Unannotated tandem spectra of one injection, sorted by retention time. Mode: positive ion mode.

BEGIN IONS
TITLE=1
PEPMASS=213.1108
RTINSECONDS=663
97.060 11
130.087 100
131.088 12
170.187 5
195.079 12
195.165 11
213.112 41
END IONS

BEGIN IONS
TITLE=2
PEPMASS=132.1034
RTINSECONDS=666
86.098 85
88.003 14
111.024 19
112.020 24
120.015 8
121.969 17
132.102 100
END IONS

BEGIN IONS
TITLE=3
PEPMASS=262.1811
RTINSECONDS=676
82.940 5
96.093 5
113.030 5
118.971 6
134.018 5
137.060 5
147.081 4
161.097 5
165.097 5
191.974 7
220.863 3
233.902 6
238.873 5
243.892 3
245.142 4
262.183 100
END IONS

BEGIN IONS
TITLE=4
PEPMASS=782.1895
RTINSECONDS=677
85.101 9
146.982 15
184.073 33
200.250 14
223.067 13
287.002 9
299.071 11
301.061 10
356.070 19
359.021 16
360.038 10
361.044 13
371.099 14
372.108 20
373.099 16
375.098 14
417.017 10
430.056 10
448.128 22
505.095 11
599.498 14
693.505 9
704.492 9
723.480 10
758.060 13
779.513 11
780.554 18
782.190 100
END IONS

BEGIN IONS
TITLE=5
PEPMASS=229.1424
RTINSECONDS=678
97.102 9
119.972 6
145.960 9
148.087 8
150.065 8
155.075 10
155.968 8
164.968 8
181.978 19
186.979 14
190.905 9
193.164 7
211.134 9
212.077 8
223.012 5
229.142 100
END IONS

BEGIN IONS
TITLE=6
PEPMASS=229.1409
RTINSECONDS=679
115.967 7
129.972 5
130.087 9
142.989 7
143.988 13
147.083 7
147.950 4
163.967 5
186.981 7
209.982 9
210.146 7
211.127 7
211.176 10
212.165 6
213.129 8
229.141 100
END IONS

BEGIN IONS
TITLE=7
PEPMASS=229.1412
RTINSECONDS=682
109.044 9
118.970 9
151.023 12
163.954 6
172.081 6
175.116 10
181.979 6
187.095 10
187.982 9
188.983 9
194.989 13
207.005 7
229.142 100
END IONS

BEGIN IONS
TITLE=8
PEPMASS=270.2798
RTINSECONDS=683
82.944 6
126.136 6
147.083 6
162.911 5
178.099 6
184.886 8
188.910 13
203.053 8
205.991 6
206.983 6
209.222 8
257.152 5
268.259 5
270.282 100
END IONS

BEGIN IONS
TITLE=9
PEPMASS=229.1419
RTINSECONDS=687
119.977 9
142.995 11
145.952 16
186.977 6
191.943 8
211.119 5
229.142 100
END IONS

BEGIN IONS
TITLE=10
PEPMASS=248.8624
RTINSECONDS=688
80.947 11
107.969 10
124.088 100
125.092 9
130.085 8
157.095 7
165.121 12
177.169 9
247.168 47
END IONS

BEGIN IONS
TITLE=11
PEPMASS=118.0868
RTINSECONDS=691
94.947 5
118.086 100
END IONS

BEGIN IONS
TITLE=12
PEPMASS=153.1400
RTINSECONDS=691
126.047 4
135.097 5
153.138 100
END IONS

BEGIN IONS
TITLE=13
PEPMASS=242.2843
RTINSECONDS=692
80.949 6
106.950 5
126.136 3
179.985 5
203.894 4
226.124 4
228.869 7
238.881 5
242.287 100
END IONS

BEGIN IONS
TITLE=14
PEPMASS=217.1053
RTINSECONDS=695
84.081 8
125.097 8
150.071 14
172.094 7
192.973 7
215.051 9
215.254 6
217.103 100
END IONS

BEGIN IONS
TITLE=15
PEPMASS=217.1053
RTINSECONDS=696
80.949 7
90.975 7
118.084 5
124.081 12
151.943 7
158.077 12
217.106 100
END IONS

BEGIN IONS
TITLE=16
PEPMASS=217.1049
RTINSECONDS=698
80.952 23
133.924 7
135.929 11
151.939 3
157.031 8
173.112 4
174.954 12
175.951 5
193.881 8
215.261 8
217.107 100
END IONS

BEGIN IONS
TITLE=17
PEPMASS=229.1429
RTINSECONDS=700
116.949 7
119.975 9
145.957 18
149.071 9
152.143 7
162.954 10
173.960 6
181.982 10
184.050 5
184.887 4
185.047 10
186.986 17
187.126 9
202.889 4
211.118 6
229.143 100
END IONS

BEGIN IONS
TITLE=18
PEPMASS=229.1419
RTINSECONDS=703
80.949 9
145.959 20
148.087 7
154.088 5
170.121 6
201.092 5
204.993 8
211.125 22
211.175 9
213.103 7
216.230 8
229.140 100
END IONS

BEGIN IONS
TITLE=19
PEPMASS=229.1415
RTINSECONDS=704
80.951 8
119.976 17
140.117 6
142.992 14
168.084 10
184.892 10
190.898 11
204.995 15
210.160 6
211.129 9
213.117 10
227.208 8
229.141 100
END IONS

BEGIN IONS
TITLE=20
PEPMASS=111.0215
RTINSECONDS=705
79.000 24
88.005 43
97.010 63
100.012 14
106.016 100
109.022 23
END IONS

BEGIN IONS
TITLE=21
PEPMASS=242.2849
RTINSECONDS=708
119.062 6
144.101 9
182.201 5
186.093 7
215.125 6
242.287 100
END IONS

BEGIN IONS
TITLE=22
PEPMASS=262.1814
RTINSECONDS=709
97.061 8
124.085 8
145.977 8
158.997 6
161.098 9
179.105 5
179.142 8
203.075 5
205.051 6
210.880 6
213.122 5
220.167 6
220.864 6
262.182 100
END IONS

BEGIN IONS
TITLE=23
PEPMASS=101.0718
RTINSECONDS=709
89.004 3
98.008 3
101.072 100
END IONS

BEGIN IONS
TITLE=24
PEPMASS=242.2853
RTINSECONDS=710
82.944 8
83.086 6
85.102 12
116.974 10
137.097 7
181.085 6
185.119 5
219.990 5
220.096 5
242.288 100
END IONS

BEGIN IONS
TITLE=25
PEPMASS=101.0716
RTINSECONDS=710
89.002 3
93.998 4
98.011 17
101.071 100
END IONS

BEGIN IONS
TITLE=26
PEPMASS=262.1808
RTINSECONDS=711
80.947 6
82.950 12
90.979 7
128.060 8
148.085 5
149.134 7
164.107 6
165.113 6
174.069 5
176.150 5
177.998 6
179.113 10
189.210 6
206.119 4
215.894 7
220.879 4
238.865 4
239.883 7
245.151 6
251.910 4
254.901 6
262.185 100
END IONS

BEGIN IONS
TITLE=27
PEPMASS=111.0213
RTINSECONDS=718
88.004 39
97.010 100
98.014 29
100.014 73
106.016 75
END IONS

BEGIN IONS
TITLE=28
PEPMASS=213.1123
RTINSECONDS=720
83.088 12
96.922 8
97.091 7
129.041 8
130.088 100
131.089 11
166.127 8
170.188 12
194.929 5
213.113 91
END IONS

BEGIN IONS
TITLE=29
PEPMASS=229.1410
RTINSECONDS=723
117.964 5
121.974 4
145.968 4
148.085 12
160.090 8
163.970 8
184.887 9
186.982 8
204.998 11
211.115 8
229.141 100
END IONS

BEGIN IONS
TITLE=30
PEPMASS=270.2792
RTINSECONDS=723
80.946 14
86.097 9
87.976 8
147.094 9
201.076 9
211.045 8
212.239 10
228.998 7
239.079 10
251.129 9
251.205 6
270.282 100
END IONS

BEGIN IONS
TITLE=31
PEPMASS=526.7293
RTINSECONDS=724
80.948 11
82.944 10
87.044 12
107.968 30
135.005 9
190.051 11
190.905 100
191.906 13
193.085 11
206.146 12
208.915 17
223.049 11
223.093 8
231.066 16
247.965 19
281.725 9
306.820 9
329.817 9
346.961 8
356.738 8
358.802 11
359.964 9
411.338 8
437.785 9
466.156 8
481.377 11
523.897 10
524.338 43
END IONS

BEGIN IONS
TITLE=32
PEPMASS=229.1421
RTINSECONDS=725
105.064 12
119.977 8
128.964 11
129.973 9
132.082 12
142.994 14
145.959 7
154.157 9
171.091 5
189.059 9
229.141 100
END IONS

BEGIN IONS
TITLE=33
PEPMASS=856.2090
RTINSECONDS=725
225.059 8
268.988 7
285.011 19
287.001 7
299.065 8
300.063 12
301.062 14
302.072 7
344.973 9
355.076 24
356.069 8
357.071 17
359.026 11
361.027 7
371.103 18
372.103 14
373.097 29
374.099 16
375.080 7
431.089 8
445.125 9
446.126 12
447.110 15
448.121 8
579.134 8
852.246 14
853.252 11
856.215 100
END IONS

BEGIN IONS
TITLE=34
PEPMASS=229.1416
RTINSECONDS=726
118.968 9
119.974 7
123.117 6
124.090 11
145.956 7
160.952 5
163.075 9
181.975 9
185.099 8
186.987 11
211.118 4
211.174 9
229.139 100
END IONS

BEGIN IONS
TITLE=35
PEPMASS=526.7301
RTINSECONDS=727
82.945 16
136.012 12
141.959 8
146.913 7
149.134 11
169.999 8
176.077 11
185.894 12
189.914 8
190.906 100
196.853 9
197.083 9
205.992 7
208.912 18
209.083 9
226.960 13
235.133 8
284.817 9
295.117 8
313.130 8
345.790 11
348.138 7
366.767 7
369.808 8
409.208 8
487.099 7
523.930 14
524.830 14
END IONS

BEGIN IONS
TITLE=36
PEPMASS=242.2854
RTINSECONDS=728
111.046 9
111.116 7
133.079 11
138.906 10
148.037 12
184.898 17
235.899 11
242.286 100
END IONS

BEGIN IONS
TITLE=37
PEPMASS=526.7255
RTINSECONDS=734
80.951 16
101.073 8
119.032 9
179.971 8
185.058 11
189.041 8
190.906 100
191.910 7
193.088 8
198.838 9
200.955 8
203.103 8
208.920 16
209.907 10
222.949 8
271.102 8
313.911 8
352.810 9
358.814 9
364.881 9
365.010 10
401.147 8
483.011 10
524.167 8
524.317 11
524.514 9
524.834 8
524.938 15
END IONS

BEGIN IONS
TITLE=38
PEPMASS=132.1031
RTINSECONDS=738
86.098 100
97.009 12
100.016 13
106.012 13
109.019 21
110.985 10
111.023 22
112.017 10
121.968 21
132.103 52
END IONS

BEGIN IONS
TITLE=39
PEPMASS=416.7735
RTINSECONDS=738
80.949 100
82.945 18
90.975 5
99.045 9
107.969 9
149.137 12
162.999 13
166.051 6
181.056 8
190.904 29
191.900 7
209.081 9
217.006 6
221.014 9
228.103 11
234.926 9
246.924 10
248.870 9
249.976 18
300.104 8
327.040 12
372.984 14
389.200 7
397.064 9
414.329 11
415.230 21
END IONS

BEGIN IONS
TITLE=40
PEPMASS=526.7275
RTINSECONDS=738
158.963 7
169.087 9
190.904 100
191.905 11
193.047 10
198.870 11
206.920 8
208.926 15
209.908 8
218.924 8
284.812 9
297.124 7
299.118 8
307.117 8
312.943 8
342.779 7
349.180 9
353.128 7
356.878 7
357.145 7
360.748 7
371.107 8
382.182 8
435.375 8
437.854 10
459.137 9
510.011 8
523.423 8
END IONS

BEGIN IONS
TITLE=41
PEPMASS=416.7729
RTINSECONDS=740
79.056 9
80.948 100
82.945 17
101.068 9
107.969 23
135.080 8
184.886 17
190.896 14
208.931 9
227.082 9
232.896 10
236.044 14
247.097 13
248.107 10
248.846 10
251.013 8
266.864 5
267.126 10
272.121 11
275.161 6
280.922 8
300.036 13
358.147 9
386.808 11
414.282 6
414.865 9
415.180 32
415.233 5
END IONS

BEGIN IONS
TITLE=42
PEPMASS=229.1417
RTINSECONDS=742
79.055 7
80.036 8
83.083 7
90.979 6
97.065 7
107.971 8
113.060 7
119.976 10
120.956 5
124.090 8
134.014 12
143.997 5
148.086 8
163.941 8
183.093 7
186.979 5
189.151 10
229.140 100
END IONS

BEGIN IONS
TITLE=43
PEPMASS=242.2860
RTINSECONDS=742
85.104 19
123.093 14
132.973 12
145.079 9
148.934 10
184.893 9
198.120 8
227.155 11
239.741 8
242.287 100
END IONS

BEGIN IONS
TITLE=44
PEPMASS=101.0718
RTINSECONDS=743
98.509 7
101.071 100
END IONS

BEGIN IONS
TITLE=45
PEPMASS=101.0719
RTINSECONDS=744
89.001 7
101.071 100
END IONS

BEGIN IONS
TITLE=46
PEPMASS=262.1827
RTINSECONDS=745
161.071 7
171.073 4
173.078 4
178.057 5
180.874 8
184.888 4
208.922 5
220.135 5
220.872 9
234.983 3
245.148 4
260.215 3
262.182 100
END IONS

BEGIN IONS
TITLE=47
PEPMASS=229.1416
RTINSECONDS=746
82.944 4
90.978 5
118.966 6
119.980 10
123.077 5
136.091 4
143.990 5
146.963 5
148.090 5
153.094 4
158.978 4
159.108 7
162.999 7
169.122 6
184.889 12
186.968 5
189.114 5
229.144 100
END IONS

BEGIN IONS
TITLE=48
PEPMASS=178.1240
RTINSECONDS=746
91.051 5
119.050 19
120.053 8
137.057 10
138.069 10
162.104 6
178.124 100
END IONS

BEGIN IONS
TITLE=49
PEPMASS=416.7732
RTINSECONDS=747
80.948 100
82.944 23
98.920 6
119.087 8
132.987 8
158.957 6
184.891 6
188.925 9
190.868 7
190.898 7
191.913 11
209.920 12
223.050 9
233.083 7
263.172 9
327.187 6
348.139 7
354.088 7
354.313 10
377.808 7
383.212 8
396.244 5
409.197 5
414.093 6
414.299 18
414.996 6
415.196 8
415.228 7
END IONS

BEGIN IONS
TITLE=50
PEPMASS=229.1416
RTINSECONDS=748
112.039 4
119.974 10
137.988 7
146.114 7
146.954 5
149.078 8
163.975 6
172.086 4
182.894 5
184.894 7
186.984 6
189.118 6
211.140 11
213.128 7
213.986 8
214.108 7
229.144 100
END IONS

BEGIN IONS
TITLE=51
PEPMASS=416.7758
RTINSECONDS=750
80.949 100
82.945 27
155.142 14
165.914 9
172.110 11
173.130 9
179.069 18
190.906 20
191.894 8
208.912 12
227.849 9
246.992 11
247.879 8
248.863 10
250.817 12
250.855 11
258.888 8
265.072 13
268.866 10
282.899 10
286.843 9
298.958 8
299.122 12
311.281 11
372.169 8
414.290 17
415.199 18
415.232 26
END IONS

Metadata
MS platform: maXis
Run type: blank
Title: CalTech murine model autism study
